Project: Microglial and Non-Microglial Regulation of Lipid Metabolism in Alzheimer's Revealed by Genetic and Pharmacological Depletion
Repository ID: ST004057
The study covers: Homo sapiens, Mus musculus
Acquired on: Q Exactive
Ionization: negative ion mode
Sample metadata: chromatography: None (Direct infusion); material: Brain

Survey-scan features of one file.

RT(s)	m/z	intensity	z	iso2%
2	578.441	1.4e5	-	-
2	849.655	7.8e4	-	-
2	601.495	7.2e4	-	-
3	586.493	1.3e6	-	-
3	575.441	1.2e6	1	-
3	800.495	8.7e4	-	-
3	806.984	5.0e4	-	-
6	586.281	3.2e2	-	-
8	586.240	3.9e2	-	-
9	586.751	2.6e2	-	-
10	586.291	2.7e2	2	-
10	586.207	3.8e2	-	-
13	586.224	2.9e2	-	-
14	586.184	4.0e2	-	-
14	586.259	3.5e2	-	-
14	586.232	4.1e2	-	-
15	586.190	3.4e2	-	-
17	586.696	2.7e2	-	-
17	663.185	2.7e2	-	-
18	586.222	2.8e2	-	-
23	586.197	4.1e2	-	-
24	586.203	3.4e2	-	-
24	586.248	2.7e2	-	-
26	621.353	9.8e5	1	27
26	890.635	8.3e5	-	-
26	695.260	5.2e5	1	28
26	649.385	3.9e5	-	-
26	599.525	3.1e5	-	-
26	501.311	2.9e5	-	-
26	571.494	2.9e5	-	-
26	886.603	1.8e5	1	-
26	860.589	1.4e5	-	-
26	689.458	1.4e5	-	-
26	645.432	1.3e5	-	-
26	780.513	1.3e5	-	-
26	733.484	9.2e4	-	-
26	617.400	9.2e4	-	-
26	919.595	6.2e4	-	-
27	611.092	8.1e5	1	28
27	836.615	6.5e5	-	-
27	862.604	3.2e5	-	-
27	879.601	2.6e5	-	-
27	736.389	2.5e5	1	-
27	836.632	2.4e5	-	-
27	778.474	1.7e5	1	-
27	892.576	1.7e5	1	65
27	601.405	1.6e5	-	-
27	920.608	1.5e5	1	-
27	822.537	1.4e5	-	-
27	677.249	1.3e5	1	-
27	816.607	1.3e5	-	-
27	836.469	1.2e5	-	-
27	739.459	1.1e5	-	-
27	858.618	1.0e5	-	-
27	946.577	9.7e4	1	-
27	606.885	9.5e4	-	-
27	944.506	8.5e4	-	-
27	850.566	8.1e4	-	-
27	876.582	8.0e4	-	-
27	881.535	7.9e4	-	-
27	821.625	7.8e4	-	-
27	672.877	7.5e4	-	-
27	635.405	7.3e4	-	-
27	893.616	4.7e4	-	-
27	903.601	7.9e4	1	-
27	780.407	6.6e4	-	-
27	692.939	6.2e4	-	-
27	742.936	4.8e4	-	-
27	842.929	4.3e4	-	-
28	904.613	3.2e5	1	-
28	846.497	9.4e4	1	-
28	918.592	9.0e4	-	-
28	820.621	7.8e4	-	-
28	759.488	7.7e4	-	-
28	822.557	7.4e4	-	-
28	909.544	7.3e4	-	-
28	908.636	6.8e4	-	-
28	751.425	6.4e4	-	-
28	781.556	5.9e4	-	-
28	845.606	4.2e4	-	-
28	642.943	4.1e4	-	-
28	794.348	4.0e4	-	-
28	886.920	3.9e4	-	-
28	775.931	3.3e4	-	-
28	802.511	9.3e5	-	-
28	810.517	4.5e5	-	-
28	892.482	4.0e5	1	31
28	848.492	2.7e5	-	-
28	725.449	2.3e5	-	-
28	837.532	2.2e5	-	-
28	808.499	2.1e5	-	-
28	760.509	2.0e5	-	-
28	805.510	1.9e5	-	-
28	787.523	1.6e5	-	-
28	882.527	1.5e5	-	-
28	781.531	1.5e5	-	-
28	812.531	1.4e5	-	-
28	813.516	1.2e5	-	-
28	832.639	1.1e5	-	-
28	738.386	9.7e4	-	-
28	818.484	7.9e4	1	-
28	880.608	6.9e4	-	-
28	782.562	6.9e4	-	-
28	823.540	6.4e4	-	-
28	886.440	5.4e4	-	-
28	851.492	5.2e4	-	-
28	537.477	4.8e4	-	-
28	655.503	4.4e4	-	-
28	920.589	4.1e4	-	-
29	846.653	5.0e5	-	-
29	824.494	2.9e5	-	-
29	818.522	1.9e5	-	-
29	729.559	1.6e5	-	-
29	746.427	1.1e5	1	-
29	843.626	6.1e4	-	-
29	609.946	5.7e4	-	-
29	876.482	5.2e4	-	-
29	898.504	4.6e4	-	-
29	822.477	4.4e4	-	-
29	824.527	4.2e4	-	-
29	764.516	1.8e5	-	-
29	798.554	1.7e5	-	-
29	838.624	1.1e5	-	-
29	501.963	6.7e4	-	-
29	888.663	6.6e4	-	-
29	834.568	6.4e4	-	-
29	875.924	5.3e4	-	-
29	821.465	4.3e4	-	-
29	590.497	4.0e4	-	-
30	808.677	5.1e4	-	-
30	783.527	4.6e4	-	-
30	506.322	4.2e4	-	-
30	849.592	3.7e4	-	-
30	774.480	1.4e5	1	-
30	831.546	9.1e4	-	-
30	681.499	5.6e4	-	-
30	619.285	5.2e4	-	-
30	866.514	4.5e4	-	-
30	800.561	4.4e4	-	-
30	760.482	4.1e4	-	-
31	794.542	5.3e6	1	28
31	834.524	5.1e6	1	15
31	768.527	3.6e6	-	-
31	678.431	3.5e6	1	9
31	778.510	2.7e6	1	-
31	708.433	2.6e6	1	29
31	720.514	2.5e6	1	34
31	686.472	2.3e6	1	11
31	834.618	2.3e6	1	-
31	790.534	2.0e6	1	16
31	862.649	2.0e6	-	-
31	844.638	1.7e6	1	25
31	885.544	1.6e6	1	15
31	860.633	1.3e6	1	-
31	788.540	1.2e6	1	-
31	766.534	1.2e6	1	-
31	826.511	1.2e6	1	-
31	693.467	1.2e6	-	-
31	770.523	1.0e6	1	25
31	774.539	1.0e6	1	-
31	601.512	7.5e5	-	-
31	766.566	6.9e5	1	-
31	823.577	6.9e5	-	-
31	848.632	6.3e5	1	29
31	840.526	5.6e5	1	27
31	762.503	5.6e5	1	-
31	750.540	5.4e5	1	-
31	878.598	5.1e5	-	-
31	806.541	4.9e5	1	13
31	724.444	4.9e5	-	-
31	837.618	4.4e5	-	-
31	824.569	4.4e5	-	-
31	659.535	4.0e5	-	-
31	847.639	3.9e5	-	-
31	891.638	3.8e5	1	-
31	786.521	3.8e5	-	-
31	838.555	3.5e5	1	18
31	826.486	3.4e5	-	-
31	744.431	3.2e5	1	-
31	857.513	3.1e5	-	-
31	883.529	3.0e5	-	-
31	806.586	3.0e5	1	-
31	700.524	2.8e5	1	-
31	818.623	2.8e5	1	-
31	847.657	2.8e5	-	-
31	716.519	2.3e5	1	-
31	742.535	2.1e5	-	-
31	762.517	2.1e5	-	-
31	788.517	2.1e5	-	-
31	798.554	2.1e5	-	-
31	681.470	2.1e5	-	-
31	758.484	1.9e5	-	-
31	849.495	1.9e5	-	-
31	783.488	1.6e5	-	-
31	657.519	1.6e5	-	-
31	902.597	1.5e5	-	-
31	777.560	1.5e5	-	-
31	765.523	1.4e5	-	-
31	825.497	1.3e5	-	-
31	780.469	1.2e5	-	-
